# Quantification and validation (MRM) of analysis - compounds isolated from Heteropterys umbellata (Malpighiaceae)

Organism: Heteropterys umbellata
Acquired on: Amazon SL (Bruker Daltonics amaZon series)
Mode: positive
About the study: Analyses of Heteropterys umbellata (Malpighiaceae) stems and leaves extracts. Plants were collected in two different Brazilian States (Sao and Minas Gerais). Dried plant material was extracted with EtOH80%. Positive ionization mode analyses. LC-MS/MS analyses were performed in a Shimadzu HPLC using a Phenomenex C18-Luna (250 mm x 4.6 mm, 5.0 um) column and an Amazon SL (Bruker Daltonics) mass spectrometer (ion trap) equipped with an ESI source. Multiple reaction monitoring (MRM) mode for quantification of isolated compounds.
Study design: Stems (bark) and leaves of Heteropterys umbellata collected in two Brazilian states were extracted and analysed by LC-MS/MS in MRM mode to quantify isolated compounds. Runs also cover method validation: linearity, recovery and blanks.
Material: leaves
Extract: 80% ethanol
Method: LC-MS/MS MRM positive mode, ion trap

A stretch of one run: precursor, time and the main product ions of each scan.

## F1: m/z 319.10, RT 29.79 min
major [50-100%]: m/z 317.08
moderate [10-50%]: m/z 316.39	318.93	319.16

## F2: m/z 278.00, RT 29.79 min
major [50-100%]: m/z 277.98
moderate [10-50%]: m/z 276.11	276.43

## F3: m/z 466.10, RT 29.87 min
major [50-100%]: m/z 465.17
moderate [10-50%]: m/z 466.26

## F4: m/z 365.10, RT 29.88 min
major [50-100%]: m/z 365.14
minor [0-10%]: m/z 363.37

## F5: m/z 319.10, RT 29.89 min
major [50-100%]: m/z 316.39	317.05	319.12

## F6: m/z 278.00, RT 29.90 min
major [50-100%]: m/z 276.10	277.98
moderate [10-50%]: m/z 278.15

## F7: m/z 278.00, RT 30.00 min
major [50-100%]: m/z 276.09	277.95	278.17

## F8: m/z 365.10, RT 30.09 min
major [50-100%]: m/z 363.27	365.20
minor [0-10%]: m/z 364.73

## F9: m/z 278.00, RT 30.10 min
major [50-100%]: m/z 278.16
moderate [10-50%]: m/z 276.12	277.90

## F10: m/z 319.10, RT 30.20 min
major [50-100%]: m/z 319.16
moderate [10-50%]: m/z 317.13
minor [0-10%]: m/z 317.26

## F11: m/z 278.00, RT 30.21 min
major [50-100%]: m/z 278.15
moderate [10-50%]: m/z 276.13

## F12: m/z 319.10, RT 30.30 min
major [50-100%]: m/z 317.26	319.15
moderate [10-50%]: m/z 279.18

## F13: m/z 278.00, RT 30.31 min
major [50-100%]: m/z 276.16	278.01
moderate [10-50%]: m/z 278.17
minor [0-10%]: m/z 278.37

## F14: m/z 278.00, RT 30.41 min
major [50-100%]: m/z 276.19	278.00	278.17
moderate [10-50%]: m/z 276.45

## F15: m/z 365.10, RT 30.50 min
major [50-100%]: m/z 365.18
moderate [10-50%]: m/z 362.44	365.48

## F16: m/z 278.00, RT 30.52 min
major [50-100%]: m/z 278.14
moderate [10-50%]: m/z 276.17
minor [0-10%]: m/z 276.41

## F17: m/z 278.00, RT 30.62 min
major [50-100%]: m/z 278.03
moderate [10-50%]: m/z 278.24
minor [0-10%]: m/z 276.18

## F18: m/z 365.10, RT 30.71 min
major [50-100%]: m/z 365.17
moderate [10-50%]: m/z 363.18
minor [0-10%]: m/z 365.44

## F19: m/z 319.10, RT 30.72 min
major [50-100%]: m/z 319.10
minor [0-10%]: m/z 318.34

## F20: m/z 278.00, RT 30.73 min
major [50-100%]: m/z 277.99
moderate [10-50%]: m/z 276.15	278.23

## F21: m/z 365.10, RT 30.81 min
major [50-100%]: m/z 365.16
moderate [10-50%]: m/z 363.20	365.37

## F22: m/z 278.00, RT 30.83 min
major [50-100%]: m/z 278.20
moderate [10-50%]: m/z 276.16

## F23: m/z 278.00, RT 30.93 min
major [50-100%]: m/z 276.13	278.22
minor [0-10%]: m/z 277.83

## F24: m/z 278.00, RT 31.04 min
major [50-100%]: m/z 276.12	278.20
minor [0-10%]: m/z 275.80

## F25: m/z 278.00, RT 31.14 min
major [50-100%]: m/z 278.07
moderate [10-50%]: m/z 276.09
minor [0-10%]: m/z 275.80	276.41

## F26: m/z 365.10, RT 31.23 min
major [50-100%]: m/z 365.20
moderate [10-50%]: m/z 363.13

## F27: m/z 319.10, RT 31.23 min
major [50-100%]: m/z 319.11
moderate [10-50%]: m/z 317.12	319.22

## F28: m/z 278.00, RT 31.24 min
major [50-100%]: m/z 278.09
moderate [10-50%]: m/z 276.10
minor [0-10%]: m/z 276.28	276.43

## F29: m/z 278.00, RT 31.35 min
major [50-100%]: m/z 276.24	278.12

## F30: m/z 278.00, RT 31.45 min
major [50-100%]: m/z 278.11
moderate [10-50%]: m/z 276.25

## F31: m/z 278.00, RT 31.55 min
major [50-100%]: m/z 278.12
moderate [10-50%]: m/z 275.82	276.04
minor [0-10%]: m/z 278.32

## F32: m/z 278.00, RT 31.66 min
major [50-100%]: m/z 278.17
moderate [10-50%]: m/z 275.82	276.08
minor [0-10%]: m/z 276.18

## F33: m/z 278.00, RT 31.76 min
major [50-100%]: m/z 278.14
moderate [10-50%]: m/z 276.11
minor [0-10%]: m/z 276.49

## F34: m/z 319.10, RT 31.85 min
major [50-100%]: m/z 319.27
moderate [10-50%]: m/z 317.15

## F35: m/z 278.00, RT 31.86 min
major [50-100%]: m/z 278.16
moderate [10-50%]: m/z 276.03
minor [0-10%]: m/z 276.49

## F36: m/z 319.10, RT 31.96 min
major [50-100%]: m/z 319.12
moderate [10-50%]: m/z 317.09

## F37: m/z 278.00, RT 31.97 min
major [50-100%]: m/z 278.21
moderate [10-50%]: m/z 276.02

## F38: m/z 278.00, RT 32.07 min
major [50-100%]: m/z 278.00	278.27
moderate [10-50%]: m/z 276.07
minor [0-10%]: m/z 276.25

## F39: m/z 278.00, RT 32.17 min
major [50-100%]: m/z 277.96	278.23
moderate [10-50%]: m/z 276.16

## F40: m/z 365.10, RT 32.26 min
major [50-100%]: m/z 363.18	365.27

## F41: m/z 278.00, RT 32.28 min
major [50-100%]: m/z 276.14	277.97	278.21

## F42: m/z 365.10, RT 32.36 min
major [50-100%]: m/z 363.16	365.25

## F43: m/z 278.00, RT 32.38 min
major [50-100%]: m/z 277.98	278.18
moderate [10-50%]: m/z 276.07	276.43

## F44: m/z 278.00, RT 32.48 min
major [50-100%]: m/z 278.09
moderate [10-50%]: m/z 276.24
minor [0-10%]: m/z 276.44

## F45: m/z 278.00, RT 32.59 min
major [50-100%]: m/z 278.13
moderate [10-50%]: m/z 276.20

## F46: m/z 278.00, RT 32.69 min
major [50-100%]: m/z 278.18
moderate [10-50%]: m/z 276.19
minor [0-10%]: m/z 276.40

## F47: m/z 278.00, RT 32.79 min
major [50-100%]: m/z 278.16
moderate [10-50%]: m/z 276.35

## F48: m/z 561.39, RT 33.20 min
major [50-100%]: m/z 280.99	283.08	297.07	299.09	309.20	327.19	355.09	369.18	397.19	419.32	487.26	532.22	543.29
moderate [10-50%]: m/z 239.06

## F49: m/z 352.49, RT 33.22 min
major [50-100%]: m/z 123.37	139.20	181.10	204.99	235.14	315.18	317.17	333.16	334.25	335.21
moderate [10-50%]: m/z 109.45	113.36	287.18	307.19

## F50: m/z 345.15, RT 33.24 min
major [50-100%]: m/z 271.01	345.09
moderate [10-50%]: m/z 123.25	169.12	176.07	179.08	196.97	256.03	257.95	309.09	325.92	327.24	328.24	329.13

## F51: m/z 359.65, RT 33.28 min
major [50-100%]: m/z 359.34
moderate [10-50%]: m/z 331.35	359.69
minor [0-10%]: m/z 181.07	236.32	295.36	295.69	311.33	313.29	317.07	331.75	332.20

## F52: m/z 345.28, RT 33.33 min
major [50-100%]: m/z 271.02	327.14	345.18
moderate [10-50%]: m/z 123.29	137.13	197.06	212.97	255.08	271.40	287.20	309.07	326.20	327.47	345.47

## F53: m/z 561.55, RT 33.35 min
major [50-100%]: m/z 210.99	283.03	313.12	323.21	325.17	341.09	431.12	459.35	488.17	542.32	543.29
moderate [10-50%]: m/z 213.18	255.15	371.30

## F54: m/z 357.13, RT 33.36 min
major [50-100%]: m/z 208.99	264.95	283.06	333.31	339.12	357.14
moderate [10-50%]: m/z 137.16	168.96	212.95	249.07	251.07	275.07	280.20	307.19

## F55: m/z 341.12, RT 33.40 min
major [50-100%]: m/z 252.95	267.13
moderate [10-50%]: m/z 151.20	199.06	209.07	243.82
minor [0-10%]: m/z 210.06	244.19	253.33	267.52

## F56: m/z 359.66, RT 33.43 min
major [50-100%]: m/z 359.29
moderate [10-50%]: m/z 357.45	359.68
minor [0-10%]: m/z 111.32	131.19	295.20	311.32	313.30	329.20	330.70	331.19	357.85

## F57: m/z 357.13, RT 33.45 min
major [50-100%]: m/z 209.03	283.12	357.23
moderate [10-50%]: m/z 127.20	197.04	209.33	223.07	225.09	250.32	265.00	281.02	315.45	333.31	339.22

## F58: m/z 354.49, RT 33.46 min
major [50-100%]: m/z 331.29
moderate [10-50%]: m/z 317.21	331.70	354.35
minor [0-10%]: m/z 169.26	235.10	267.08	277.43	295.22	313.22	332.35	333.82	335.21	354.65

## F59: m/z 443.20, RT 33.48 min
major [50-100%]: m/z 209.03	223.10	283.06	385.20	387.17	424.21	425.25
moderate [10-50%]: m/z 140.02	193.12	195.09	197.11	231.24	237.08	407.22

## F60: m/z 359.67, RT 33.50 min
major [50-100%]: m/z 359.36
moderate [10-50%]: m/z 111.79	295.35	331.27
minor [0-10%]: m/z 112.20	157.07	294.83	295.70	311.16	313.33	317.20	331.63	332.28	340.95
